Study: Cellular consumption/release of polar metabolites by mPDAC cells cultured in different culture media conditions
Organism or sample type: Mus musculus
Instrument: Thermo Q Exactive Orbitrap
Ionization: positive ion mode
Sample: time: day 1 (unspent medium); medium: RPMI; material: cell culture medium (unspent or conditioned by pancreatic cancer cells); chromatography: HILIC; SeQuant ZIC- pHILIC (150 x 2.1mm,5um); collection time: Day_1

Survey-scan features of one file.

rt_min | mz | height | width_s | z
2.89 | 308.131 | 5.1e5 | 18 | -
2.89 | 311.130 | 3.1e5 | 16 | -
2.89 | 413.108 | 8.0e4 | 16 | -
2.89 | 146.110 | 6.9e4 | 19 | -
2.91 | 309.116 | 5.2e4 | 13 | -
2.93 | 310.132 | 1.2e5 | 16 | 1
2.93 | 130.061 | 5.1e4 | 24 | -
2.95 | 199.145 | 5.1e4 | 52 | -
2.95 | 220.150 | 4.5e4 | 11 | -
2.95 | 360.363 | 4.1e4 | 41 | -
2.95 | 187.061 | 4.0e4 | 6 | -
2.97 | 208.155 | 1.6e5 | 17 | -
2.97 | 294.207 | 1.1e5 | 32 | -
2.97 | 143.155 | 1.0e5 | 44 | -
2.97 | 89.071 | 6.1e4 | 34 | -
2.97 | 108.068 | 5.3e4 | 55 | -
2.99 | 212.106 | 4.6e4 | 12 | -
2.99 | 315.113 | 4.3e4 | 6 | -
3.03 | 175.109 | 1.2e5 | 19 | -
3.03 | 208.134 | 5.2e4 | 42 | -
3.03 | 104.074 | 5.2e4 | 22 | -
3.03 | 332.150 | 4.6e4 | 34 | -
3.03 | 212.087 | 4.1e4 | 22 | -
3.05 | 405.200 | 4.6e4 | 47 | -
3.09 | 149.102 | 2.0e5 | 22 | -
3.09 | 185.129 | 1.8e5 | 68 | -
3.09 | 196.070 | 1.3e5 | 22 | -
3.09 | 472.442 | 5.7e4 | 17 | -
3.11 | 438.436 | 1.2e5 | 8 | -
3.13 | 686.574 | 1.0e5 | 8 | 1
3.13 | 362.291 | 6.9e4 | 12 | -
3.13 | 174.088 | 5.3e4 | 57 | -
3.13 | 306.301 | 4.2e4 | 24 | -
3.15 | 391.325 | 4.7e4 | 18 | -
3.21 | 701.631 | 1.2e5 | 27 | -
3.21 | 638.218 | 4.2e4 | 19 | -
3.23 | 521.513 | 6.9e4 | 24 | -
3.23 | 420.426 | 4.8e4 | 32 | -
3.27 | 468.390 | 5.9e4 | 58 | -
3.27 | 146.093 | 4.9e4 | 22 | -
3.29 | 242.158 | 6.0e4 | 55 | -
3.29 | 842.711 | 5.1e4 | 48 | -
3.29 | 208.109 | 4.2e4 | 33 | -
3.31 | 480.331 | 7.4e4 | 59 | -
3.33 | 168.069 | 8.4e4 | 45 | -
3.33 | 333.335 | 5.8e4 | 56 | -
3.35 | 164.137 | 5.1e4 | 25 | -
3.35 | 86.097 | 4.6e4 | 30 | -
3.37 | 520.510 | 1.5e5 | 30 | -
3.37 | 496.422 | 5.5e4 | 12 | -
3.37 | 200.129 | 4.6e4 | 50 | -
3.39 | 354.337 | 7.2e4 | 32 | -
3.39 | 164.113 | 5.8e4 | 34 | -
3.39 | 183.078 | 4.7e4 | 21 | -
3.43 | 700.627 | 2.3e5 | 30 | -
3.43 | 458.235 | 4.3e4 | 23 | -
3.43 | 246.207 | 4.0e4 | 13 | -
3.45 | 450.291 | 9.8e4 | 27 | -
3.45 | 191.165 | 6.5e4 | 17 | -
3.45 | 297.218 | 4.6e4 | 15 | -
3.45 | 141.103 | 4.5e4 | 5 | -
3.45 | 137.108 | 4.2e4 | 18 | -
3.47 | 262.144 | 2.2e5 | 13 | -
3.47 | 109.124 | 2.2e5 | 46 | -
3.47 | 304.300 | 2.1e5 | 56 | -
3.47 | 556.443 | 4.9e4 | 8 | -
3.47 | 122.097 | 4.6e4 | 10 | -
3.49 | 168.123 | 6.5e5 | 7 | -
3.49 | 163.133 | 5.7e5 | 45 | -
3.49 | 180.125 | 4.1e5 | 6 | -
3.49 | 302.197 | 2.5e5 | 8 | -
3.49 | 92.062 | 1.6e5 | 8 | -
3.49 | 155.107 | 1.4e5 | 11 | -
3.49 | 304.372 | 1.3e5 | 17 | -
3.49 | 283.166 | 9.6e4 | 13 | -
3.49 | 201.113 | 8.3e4 | 6 | -
3.49 | 104.107 | 8.3e4 | 28 | -
3.49 | 240.171 | 7.3e4 | 10 | -
3.49 | 220.134 | 7.0e4 | 25 | -
3.51 | 127.087 | 5.4e5 | 8 | -
3.51 | 188.128 | 3.6e5 | 6 | -
3.51 | 205.147 | 3.5e5 | 6 | -
3.51 | 284.332 | 3.4e5 | 52 | -
3.51 | 306.182 | 3.2e5 | 5 | -
3.51 | 247.167 | 2.8e5 | 7 | -
3.51 | 194.081 | 2.8e5 | 6 | -
3.51 | 165.106 | 2.6e5 | 6 | -
3.51 | 256.131 | 2.0e5 | 10 | -
3.51 | 138.095 | 1.9e5 | 6 | -
3.51 | 293.157 | 1.7e5 | 6 | -
3.51 | 159.612 | 1.7e5 | 10 | -
3.51 | 246.171 | 1.6e5 | 8 | -
3.51 | 208.064 | 1.6e5 | 5 | -
3.51 | 374.171 | 1.6e5 | 6 | -
3.51 | 138.067 | 1.6e5 | 10 | -
3.51 | 216.160 | 1.6e5 | 6 | -
3.51 | 187.145 | 1.4e5 | 8 | -
3.51 | 237.124 | 1.3e5 | 8 | -
3.51 | 350.419 | 1.3e5 | 7 | -
3.51 | 206.139 | 1.3e5 | 6 | -
